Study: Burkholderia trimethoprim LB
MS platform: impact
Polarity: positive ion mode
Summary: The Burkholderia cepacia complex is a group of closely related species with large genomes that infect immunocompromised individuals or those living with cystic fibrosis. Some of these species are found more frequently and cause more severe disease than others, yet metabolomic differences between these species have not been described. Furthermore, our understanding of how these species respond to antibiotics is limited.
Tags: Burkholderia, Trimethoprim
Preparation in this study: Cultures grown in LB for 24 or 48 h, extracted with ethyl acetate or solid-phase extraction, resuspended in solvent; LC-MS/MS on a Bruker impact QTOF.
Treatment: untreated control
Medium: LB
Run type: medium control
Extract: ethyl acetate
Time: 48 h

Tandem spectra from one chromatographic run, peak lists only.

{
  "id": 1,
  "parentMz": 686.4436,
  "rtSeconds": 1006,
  "ms2": [[89.059, 3], [133.087, 3], [683.970, 5], [684.472, 7], [686.450, 100]]
}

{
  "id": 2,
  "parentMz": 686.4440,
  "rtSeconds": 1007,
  "ms2": [[133.086, 2], [683.969, 5], [684.471, 6], [686.449, 100]]
}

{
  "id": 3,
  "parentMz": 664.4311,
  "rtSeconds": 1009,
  "ms2": [[89.060, 5], [133.085, 3], [177.112, 2], [661.954, 5], [662.459, 7], [664.434, 100]]
}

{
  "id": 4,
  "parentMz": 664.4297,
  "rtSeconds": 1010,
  "ms2": [[89.060, 3], [133.085, 2], [661.957, 5], [662.460, 6], [664.435, 100]]
}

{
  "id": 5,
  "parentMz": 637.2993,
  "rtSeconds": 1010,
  "ms2": [[83.050, 7], [147.116, 21], [260.993, 11], [337.023, 37], [338.026, 5], [393.085, 44], [394.089, 8], [637.304, 100]]
}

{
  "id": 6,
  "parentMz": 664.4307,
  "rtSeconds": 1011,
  "ms2": [[661.959, 5], [662.460, 7], [664.436, 100]]
}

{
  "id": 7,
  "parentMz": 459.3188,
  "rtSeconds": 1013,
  "ms2": [[69.070, 5], [95.085, 6], [97.100, 5], [105.046, 7], [109.101, 6], [122.073, 14], [124.070, 8], [384.301, 17], [385.304, 8], [386.299, 13], [459.323, 100]]
}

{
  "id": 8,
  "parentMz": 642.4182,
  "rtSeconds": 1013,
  "ms2": [[639.941, 4], [640.447, 5], [642.423, 100]]
}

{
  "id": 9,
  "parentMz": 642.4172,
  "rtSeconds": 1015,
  "ms2": [[89.060, 2], [177.112, 1], [639.944, 5], [640.447, 5], [642.423, 100]]
}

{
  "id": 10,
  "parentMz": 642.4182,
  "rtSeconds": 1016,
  "ms2": [[89.060, 2], [640.444, 4], [642.423, 100]]
}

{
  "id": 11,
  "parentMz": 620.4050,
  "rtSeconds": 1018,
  "ms2": [[89.060, 3], [617.932, 3], [618.434, 4], [620.411, 100]]
}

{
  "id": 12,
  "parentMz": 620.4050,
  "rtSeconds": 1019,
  "ms2": [[89.059, 2], [617.931, 4], [618.434, 4], [620.410, 100]]
}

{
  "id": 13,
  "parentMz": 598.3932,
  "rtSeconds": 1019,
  "ms2": [[89.060, 5], [133.087, 5], [598.398, 100]]
}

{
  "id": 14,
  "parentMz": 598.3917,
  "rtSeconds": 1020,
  "ms2": [[89.060, 5], [133.086, 4], [596.419, 5], [598.397, 100]]
}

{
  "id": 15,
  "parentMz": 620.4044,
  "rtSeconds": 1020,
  "ms2": [[540.005, 8], [618.433, 4], [620.410, 100]]
}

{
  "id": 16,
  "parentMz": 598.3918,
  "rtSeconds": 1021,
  "ms2": [[595.919, 3], [596.421, 5], [598.396, 100]]
}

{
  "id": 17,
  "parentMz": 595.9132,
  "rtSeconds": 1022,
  "ms2": [[89.060, 18], [144.075, 17], [595.917, 100]]
}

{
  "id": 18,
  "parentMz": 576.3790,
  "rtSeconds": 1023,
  "ms2": [[89.060, 6], [133.086, 4], [177.111, 4], [199.125, 4], [576.384, 100]]
}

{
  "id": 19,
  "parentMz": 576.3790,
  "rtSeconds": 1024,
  "ms2": [[89.059, 2], [102.067, 2], [133.085, 4], [574.407, 3], [576.383, 100]]
}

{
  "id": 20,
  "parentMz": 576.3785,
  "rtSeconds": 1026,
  "ms2": [[576.385, 100]]
}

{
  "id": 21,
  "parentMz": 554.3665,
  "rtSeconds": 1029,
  "ms2": [[89.059, 3], [554.370, 100]]
}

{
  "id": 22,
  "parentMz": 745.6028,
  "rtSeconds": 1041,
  "ms2": [[307.260, 7], [461.338, 100], [462.343, 27], [463.343, 5], [479.349, 43], [480.355, 13]]
}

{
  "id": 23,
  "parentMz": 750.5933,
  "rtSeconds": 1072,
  "ms2": [[189.017, 3], [301.142, 11], [302.143, 2], [413.265, 100], [414.269, 27], [415.271, 5]]
}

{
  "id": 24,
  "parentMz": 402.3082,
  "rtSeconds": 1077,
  "ms2": [[82.065, 4], [118.042, 100], [120.040, 14], [402.313, 18]]
}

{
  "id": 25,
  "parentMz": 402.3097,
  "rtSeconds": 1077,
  "ms2": [[82.065, 5], [118.041, 100], [119.045, 4], [120.039, 14], [402.313, 19]]
}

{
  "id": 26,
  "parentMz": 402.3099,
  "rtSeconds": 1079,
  "ms2": [[82.066, 3], [118.042, 100], [119.046, 5], [120.039, 14], [402.312, 19]]
}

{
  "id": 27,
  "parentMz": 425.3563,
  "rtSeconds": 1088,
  "ms2": [[95.085, 2], [425.360, 100]]
}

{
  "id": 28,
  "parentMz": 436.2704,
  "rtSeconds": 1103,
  "ms2": [[116.026, 4], [117.034, 4], [152.003, 100], [153.005, 5], [154.000, 35], [436.274, 9]]
}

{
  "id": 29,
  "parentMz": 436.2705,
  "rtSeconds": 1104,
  "ms2": [[117.034, 4], [152.002, 100], [154.000, 32], [436.273, 12]]
}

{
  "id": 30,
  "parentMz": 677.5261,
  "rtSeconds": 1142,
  "ms2": [[321.241, 8], [340.357, 4], [377.265, 3], [677.533, 100]]
}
